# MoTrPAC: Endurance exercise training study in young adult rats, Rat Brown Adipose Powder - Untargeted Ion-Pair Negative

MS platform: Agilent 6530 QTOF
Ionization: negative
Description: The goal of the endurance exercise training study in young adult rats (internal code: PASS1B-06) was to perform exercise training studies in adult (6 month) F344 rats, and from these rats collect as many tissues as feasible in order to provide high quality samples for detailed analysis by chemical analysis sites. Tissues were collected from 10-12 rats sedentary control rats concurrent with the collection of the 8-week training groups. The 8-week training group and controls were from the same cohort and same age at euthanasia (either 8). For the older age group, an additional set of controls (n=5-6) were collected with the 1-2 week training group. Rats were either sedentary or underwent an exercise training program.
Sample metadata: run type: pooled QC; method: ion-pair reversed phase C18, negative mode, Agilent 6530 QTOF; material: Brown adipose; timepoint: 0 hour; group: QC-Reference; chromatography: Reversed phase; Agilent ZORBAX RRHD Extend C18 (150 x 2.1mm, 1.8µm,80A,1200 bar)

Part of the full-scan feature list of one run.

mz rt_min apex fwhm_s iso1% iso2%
579.021 13.50 5.1e3 16 - -
737.036 13.50 5.0e3 28 - -
751.039 13.50 4.7e3 39 65 -
721.038 13.50 4.6e3 54 - -
801.045 13.50 4.5e3 44 - -
667.033 13.50 4.5e3 44 64 -
767.045 13.50 4.3e3 51 - -
557.028 13.50 4.1e3 53 - -
795.043 13.50 3.9e3 45 - -
690.042 13.50 3.9e3 48 - -
817.049 13.50 3.8e3 45 - -
853.046 13.50 2.7e3 47 83 -
873.049 13.50 2.5e3 54 - -
903.055 13.50 2.1e3 32 - -
566.019 13.50 2.0e3 16 - -
435.000 13.50 1.9e3 9 - -
443.001 13.50 1.9e3 19 - -
651.028 13.52 6.8e3 45 52 -
637.024 13.52 5.8e3 32 - -
655.027 13.52 4.9e3 47 - -
731.036 13.52 4.6e3 48 - -
735.041 13.52 4.3e3 52 67 -
841.047 13.52 3.7e3 43 - -
813.049 13.52 3.6e3 35 - -
644.031 13.52 3.3e3 22 - -
507.009 13.52 3.3e3 27 - -
654.042 13.52 3.0e3 49 - -
865.054 13.52 3.0e3 32 - -
718.048 13.52 2.8e3 24 - -
610.039 13.52 2.7e3 8 - -
780.053 13.52 2.3e3 12 - -
901.060 13.52 2.2e3 24 - -
62.988 13.52 2.1e3 20 - -
550.015 13.52 2.1e3 15 - -
661.031 13.53 5.7e3 28 - -
593.023 13.53 4.9e3 27 58 -
739.040 13.53 4.8e3 49 57 -
703.039 13.53 4.3e3 44 - -
571.014 13.53 4.2e3 21 - -
807.045 13.53 4.1e3 47 60 -
815.049 13.53 3.9e3 49 - -
835.053 13.53 3.5e3 33 - -
559.015 13.53 3.4e3 14 - -
614.030 13.53 3.4e3 48 - -
827.046 13.53 3.3e3 35 - -
839.053 13.53 3.2e3 33 - -
634.031 13.53 3.1e3 19 - -
847.050 13.53 3.1e3 43 - -
618.033 13.53 2.7e3 17 - -
479.008 13.53 2.3e3 10 - -
430.998 13.53 2.1e3 14 - -
889.062 13.53 2.0e3 12 - -
605.018 13.55 6.4e3 43 - -
701.032 13.55 6.3e3 46 - -
729.038 13.55 5.3e3 47 - -
573.010 13.55 5.2e3 20 - -
713.031 13.55 5.1e3 53 - -
699.031 13.55 4.4e3 55 - -
706.043 13.55 3.2e3 46 - -
527.297 13.55 3.2e3 4 - -
598.028 13.55 3.0e3 23 - -
754.047 13.55 2.9e3 40 - -
640.040 13.55 2.9e3 30 - -
580.026 13.55 2.7e3 19 - -
525.010 13.55 2.6e3 11 - -
457.001 13.55 2.6e3 10 - -
796.049 13.55 2.5e3 46 - -
867.051 13.55 2.4e3 13 - -
464.301 13.55 2.4e3 4 - -
418.996 13.55 2.3e3 19 - -
846.060 13.55 1.9e3 15 - -
925.059 13.55 1.8e3 12 - -
743.039 13.57 5.2e3 42 - -
805.046 13.57 5.1e3 38 - -
793.046 13.57 4.3e3 51 - -
781.045 13.57 4.0e3 38 62 -
539.006 13.57 3.8e3 23 - -
680.041 13.57 3.6e3 27 - -
738.049 13.57 3.1e3 18 - -
770.046 13.57 2.9e3 32 - -
622.040 13.57 2.6e3 19 - -
750.046 13.57 2.4e3 31 - -
842.051 13.57 1.9e3 30 - -
838.050 13.57 1.8e3 25 - -
733.036 13.58 6.2e3 42 - -
669.027 13.58 5.9e3 40 - -
681.026 13.58 5.6e3 44 - -
757.039 13.58 5.2e3 46 57 -
747.039 13.58 5.1e3 42 - -
717.038 13.58 4.8e3 50 - -
702.052 13.58 4.6e3 15 - -
755.044 13.58 4.5e3 48 - -
510.130 13.58 3.9e3 5 - -
710.044 13.58 3.4e3 31 - -
638.030 13.58 3.1e3 29 - -
792.048 13.58 3.0e3 35 - -
732.036 13.58 2.6e3 17 - -
828.051 13.58 2.3e3 37 - -
439.001 13.58 2.3e3 14 - -
870.061 13.58 2.2e3 44 - -
